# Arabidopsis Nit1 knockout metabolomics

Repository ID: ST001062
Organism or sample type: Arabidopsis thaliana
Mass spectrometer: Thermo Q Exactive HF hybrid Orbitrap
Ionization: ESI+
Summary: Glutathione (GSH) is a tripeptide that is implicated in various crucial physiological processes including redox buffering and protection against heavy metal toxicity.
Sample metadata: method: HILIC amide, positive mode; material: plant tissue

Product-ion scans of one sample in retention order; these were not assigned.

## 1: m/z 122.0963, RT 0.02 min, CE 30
- 81.070 | 11
- 122.097 | 999

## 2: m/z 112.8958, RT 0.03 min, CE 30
- 63.508 | 466
- 66.049 | 468
- 80.738 | 549
- 94.214 | 506
- 112.896 | 999

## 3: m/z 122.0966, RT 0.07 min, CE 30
- 107.073 | 10
- 122.097 | 999

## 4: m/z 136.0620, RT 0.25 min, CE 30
- 89.886 | 25
- 136.062 | 999

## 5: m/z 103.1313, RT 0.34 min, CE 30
- 75.100 | 99
- 103.131 | 999

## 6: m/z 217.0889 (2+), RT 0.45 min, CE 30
- 53.039 | 54
- 57.070 | 61
- 58.073 | 57
- 68.111 | 31
- 78.042 | 42
- 95.049 | 188
- 96.053 | 263
- 105.045 | 45
- 106.048 | 120
- 121.502 | 30
- 127.163 | 30
- 142.996 | 713
- 143.999 | 999
- 148.592 | 31
- 160.022 | 504
- 161.026 | 764
- 217.089 | 149
- 302.436 | 31

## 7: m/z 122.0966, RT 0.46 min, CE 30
- 79.054 | 14
- 122.097 | 999

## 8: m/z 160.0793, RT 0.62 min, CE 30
- 261.074 | 725
- 273.087 | 859
- 372.706 | 812
- 671.318 | 999
- 682.613 | 906
- 721.323 | 818
- 1229.308 | 913

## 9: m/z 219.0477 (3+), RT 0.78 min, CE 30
- 53.039 | 119
- 77.039 | 46
- 92.946 | 28
- 95.049 | 371
- 105.045 | 180
- 141.001 | 903
- 219.048 | 999
- 271.594 | 37
- 358.472 | 31

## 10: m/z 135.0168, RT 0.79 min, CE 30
- 54.533 | 703
- 69.264 | 745
- 75.468 | 999
- 78.685 | 861
- 98.737 | 914
- 123.425 | 915
- 131.272 | 906
- 132.376 | 828

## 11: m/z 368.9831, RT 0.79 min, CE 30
- 128.145 | 64
- 135.017 | 999
- 238.807 | 84
- 339.708 | 97

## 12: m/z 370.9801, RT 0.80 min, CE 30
- 108.096 | 124
- 135.017 | 999
- 137.014 | 682
- 147.066 | 245
- 154.036 | 131
- 218.937 | 269
- 352.325 | 132

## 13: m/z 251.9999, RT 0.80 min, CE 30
- 54.323 | 91
- 135.017 | 211
- 213.100 | 999

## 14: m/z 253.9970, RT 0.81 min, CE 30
- 56.825 | 868
- 84.630 | 999
- 90.229 | 822
- 129.198 | 791
- 212.553 | 878

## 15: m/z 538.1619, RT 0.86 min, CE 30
- 73.047 | 131
- 91.057 | 296
- 149.045 | 138
- 167.056 | 501
- 168.056 | 97
- 169.052 | 157
- 239.095 | 102
- 241.092 | 64
- 283.053 | 64
- 299.062 | 771
- 300.063 | 401
- 301.060 | 999
- 344.975 | 81
- 345.977 | 66
- 346.974 | 213
- 361.027 | 138
- 417.035 | 272
- 505.107 | 189

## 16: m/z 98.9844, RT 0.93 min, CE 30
- 71.050 | 7
- 98.984 | 999

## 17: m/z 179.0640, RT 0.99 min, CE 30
- 81.070 | 7
- 95.049 | 7
- 95.085 | 7
- 119.086 | 12
- 121.101 | 11
- 133.101 | 15
- 137.060 | 23
- 137.096 | 11
- 161.097 | 12
- 161.134 | 12
- 164.041 | 19
- 179.064 | 999

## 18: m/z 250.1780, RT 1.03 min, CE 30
- 250.116 | 10
- 250.178 | 999

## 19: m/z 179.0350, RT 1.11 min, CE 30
- 55.055 | 106
- 56.058 | 125
- 71.990 | 138
- 72.994 | 49
- 114.037 | 386
- 115.041 | 999
- 119.053 | 66
- 120.056 | 143
- 179.039 | 54

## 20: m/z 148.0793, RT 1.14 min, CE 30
- 82.095 | 628
- 84.044 | 789
- 100.076 | 999
- 131.053 | 969

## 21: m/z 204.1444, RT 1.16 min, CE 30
- 51.034 | 9
- 51.037 | 6
- 116.109 | 6
- 144.104 | 120
- 204.144 | 999

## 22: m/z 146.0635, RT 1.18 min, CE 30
- 55.055 | 462
- 61.011 | 329
- 65.006 | 103
- 70.065 | 80
- 75.026 | 82
- 81.034 | 126
- 82.065 | 319
- 87.026 | 291
- 98.060 | 149
- 101.042 | 375
- 121.966 | 121
- 146.061 | 999

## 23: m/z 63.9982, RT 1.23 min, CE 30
- 61.506 | 999

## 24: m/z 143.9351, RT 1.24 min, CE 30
- 57.155 | 747
- 59.451 | 804
- 59.735 | 829
- 68.724 | 852
- 134.106 | 999

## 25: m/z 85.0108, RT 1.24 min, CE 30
- 75.060 | 9
- 82.055 | 11
- 85.011 | 999

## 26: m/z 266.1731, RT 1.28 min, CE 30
- 219.226 | 11
- 266.173 | 999

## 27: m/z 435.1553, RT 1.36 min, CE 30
- 130.065 | 999
- 318.097 | 38

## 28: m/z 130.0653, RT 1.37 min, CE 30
- 103.054 | 28
- 130.065 | 999

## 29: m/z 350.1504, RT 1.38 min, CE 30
- 116.053 | 47
- 130.065 | 999
- 154.056 | 141
- 160.076 | 218
- 176.071 | 332
- 188.071 | 197
- 204.066 | 200
- 216.066 | 48
- 221.092 | 308
- 233.093 | 190
- 284.086 | 37
- 286.101 | 564
- 305.130 | 49
- 332.089 | 51

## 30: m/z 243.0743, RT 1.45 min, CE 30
- 243.074 | 999
- 243.131 | 7

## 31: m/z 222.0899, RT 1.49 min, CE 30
- 163.059 | 56
- 176.071 | 141
- 177.074 | 999
- 205.069 | 226

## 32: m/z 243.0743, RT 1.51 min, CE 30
- 243.015 | 7
- 243.074 | 999

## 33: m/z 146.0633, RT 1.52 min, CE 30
- 118.065 | 22
- 128.049 | 115
- 146.060 | 999

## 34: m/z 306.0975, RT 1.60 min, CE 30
- 130.065 | 999

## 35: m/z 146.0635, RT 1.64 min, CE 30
- 55.055 | 183
- 61.011 | 206
- 65.006 | 77
- 75.026 | 23
- 81.034 | 28
- 82.065 | 158
- 87.026 | 148
- 98.060 | 130
- 101.042 | 162
- 101.883 | 17
- 118.065 | 21
- 121.966 | 29
- 128.049 | 70
- 146.060 | 999

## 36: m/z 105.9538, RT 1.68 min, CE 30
- 60.045 | 57
- 64.928 | 999

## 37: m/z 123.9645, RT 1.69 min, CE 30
- 79.054 | 192
- 83.061 | 999
- 96.044 | 194
- 107.060 | 141

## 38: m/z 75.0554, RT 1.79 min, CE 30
- 58.029 | 999
- 75.055 | 403

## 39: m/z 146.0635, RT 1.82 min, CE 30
- 55.055 | 187
- 61.011 | 155
- 65.006 | 35
- 70.065 | 19
- 75.026 | 22
- 81.033 | 29
- 82.065 | 175
- 87.026 | 118
- 98.060 | 124
- 101.042 | 140
- 118.066 | 19
- 119.850 | 15
- 128.049 | 67
- 129.036 | 20
- 146.060 | 999

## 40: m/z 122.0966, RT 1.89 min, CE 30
- 79.054 | 8
- 122.097 | 999

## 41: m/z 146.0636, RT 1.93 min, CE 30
- 55.055 | 320
- 61.011 | 394
- 65.006 | 174
- 75.026 | 47
- 81.034 | 149
- 81.939 | 34
- 82.065 | 406
- 87.026 | 280
- 98.060 | 288
- 101.042 | 335
- 121.966 | 153
- 122.969 | 85
- 129.036 | 44
- 146.061 | 999

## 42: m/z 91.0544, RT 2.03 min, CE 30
- 65.039 | 164
- 91.054 | 999

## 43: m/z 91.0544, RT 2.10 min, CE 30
- 65.039 | 153
- 91.054 | 999

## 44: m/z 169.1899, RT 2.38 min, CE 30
- 59.049 | 91
- 101.060 | 999
- 169.190 | 688

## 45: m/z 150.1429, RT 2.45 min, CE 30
- 60.081 | 84
- 91.069 | 999
- 150.143 | 280

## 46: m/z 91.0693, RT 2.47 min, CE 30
- 65.039 | 17
- 91.069 | 999

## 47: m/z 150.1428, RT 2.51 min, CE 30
- 60.081 | 82
- 91.069 | 999
- 150.143 | 281

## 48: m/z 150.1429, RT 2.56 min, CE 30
- 60.081 | 88
- 91.069 | 999
- 150.143 | 284

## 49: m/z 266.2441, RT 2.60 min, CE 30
- 102.128 | 999

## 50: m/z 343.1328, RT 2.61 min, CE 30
- 130.065 | 999

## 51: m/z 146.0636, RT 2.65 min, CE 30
- 55.055 | 99
- 61.011 | 88
- 65.006 | 22
- 69.048 | 10
- 70.065 | 10
- 75.026 | 14
- 82.065 | 82
- 86.060 | 10
- 86.097 | 49
- 87.026 | 57
- 98.060 | 55
- 100.075 | 14
- 101.042 | 58
- 118.065 | 24
- 121.966 | 55
- 122.970 | 19
- 128.049 | 65
- 146.060 | 999

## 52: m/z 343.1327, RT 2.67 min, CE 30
- 130.065 | 999

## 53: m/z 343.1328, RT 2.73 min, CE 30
- 130.065 | 999

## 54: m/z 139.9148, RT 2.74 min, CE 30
- 51.901 | 812
- 55.700 | 999

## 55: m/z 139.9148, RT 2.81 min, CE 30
- 71.000 | 992
- 102.933 | 999

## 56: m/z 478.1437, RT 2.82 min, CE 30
- 316.091 | 999
- 478.143 | 140

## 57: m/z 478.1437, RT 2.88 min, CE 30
- 316.090 | 999
- 478.143 | 186

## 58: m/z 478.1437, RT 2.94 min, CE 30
- 316.090 | 999
- 478.143 | 215

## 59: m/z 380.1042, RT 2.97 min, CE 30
- 203.027 | 63
- 218.051 | 999

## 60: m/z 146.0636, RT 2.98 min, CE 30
- 55.055 | 388
- 61.011 | 395
- 65.006 | 116
- 70.065 | 73
- 75.027 | 52
- 81.033 | 55
- 82.065 | 424
- 87.027 | 364
- 98.060 | 262
- 101.042 | 339
- 121.966 | 230
- 122.970 | 74
- 140.878 | 63
- 146.062 | 999
